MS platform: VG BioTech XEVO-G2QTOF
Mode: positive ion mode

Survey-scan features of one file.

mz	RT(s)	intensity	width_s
233.076	716	2.3e2	16
347.183	716	1.9e2	18
247.116	716	1.4e2	3
139.915	716	1.8e2	11
493.835	716	1.8e2	14
187.123	716	1.7e2	9
354.399	716	1.5e2	5
1013.690	717	5.2e2	6
200.131	717	4.5e2	11
526.815	717	4.4e2	7
677.464	717	1.7e2	8
772.607	717	1.5e2	6
136.020	717	1.5e2	22
971.675	717	1.4e2	9
482.293	718	3.9e2	6
515.857	718	3.5e2	7
236.151	718	2.8e2	5
537.880	718	1.4e2	7
507.220	718	1.4e2	6
926.619	718	5.6e2	6
153.134	718	5.2e2	7
1013.676	718	4.9e2	6
146.982	718	3.8e2	5
171.147	718	3.3e2	14
728.596	718	2.4e2	13
527.225	718	2.2e2	9
538.366	718	1.6e2	6
369.202	718	1.3e2	7
526.222	721	3.2e2	5
121.065	721	1.5e2	19
838.574	721	4.4e2	9
750.529	721	4.0e2	8
926.655	721	1.8e2	6
897.596	721	1.7e2	5
102.089	721	1.5e2	5
882.609	722	4.3e2	7
684.551	722	2.3e2	8
728.580	722	2.0e2	4
839.567	722	1.6e2	4
526.317	722	5.7e2	3
184.132	722	4.9e2	7
236.960	722	3.7e2	12
640.539	722	3.4e2	7
596.505	722	3.4e2	5
122.924	722	3.0e2	7
837.602	722	2.3e2	3
246.116	722	1.7e2	4
486.360	722	1.7e2	2
795.560	722	1.6e2	4
685.569	722	1.6e2	2
146.978	723	4.8e2	4
111.020	723	2.2e2	12
816.645	723	2.1e2	9
507.214	723	2.1e2	20
441.347	723	1.9e2	3
273.166	723	1.5e2	17
198.149	723	1.4e2	8
529.388	723	4.1e2	9
441.328	723	3.9e2	3
70.065	723	1.3e2	13
112.020	723	1.3e2	8
335.198	724	5.1e2	27
617.451	724	4.7e2	6
355.413	724	2.1e2	3
202.176	724	1.5e2	7
919.725	724	1.4e2	7
351.188	725	4.4e2	7
485.361	725	3.3e2	8
187.127	725	1.9e2	4
751.540	725	1.4e2	5
618.427	725	1.3e2	6
365.176	725	3.2e2	10
662.467	725	2.3e2	11
353.204	725	2.2e2	7
277.106	725	1.8e2	3
229.141	725	1.4e2	4
233.079	726	3.8e2	6
231.101	726	2.7e2	9
182.193	726	1.3e2	9
347.187	727	1.7e2	8
349.182	728	5.4e2	4
130.159	728	4.8e2	33
548.326	728	2.2e2	5
607.292	728	1.8e2	7
351.195	729	3.9e2	9
427.375	729	3.8e2	8
191.959	729	2.5e2	10
207.159	729	2.1e2	6
226.179	730	4.7e2	24
191.963	730	2.3e2	8
429.236	730	2.1e2	8
363.151	730	1.9e2	9
279.099	730	1.7e2	15
287.125	730	1.5e2	11
429.000	730	1.5e2	13
466.335	731	3.8e2	8
363.156	731	3.0e2	12
102.074	731	1.7e2	9
428.373	731	1.4e2	8
226.169	731	1.4e2	6
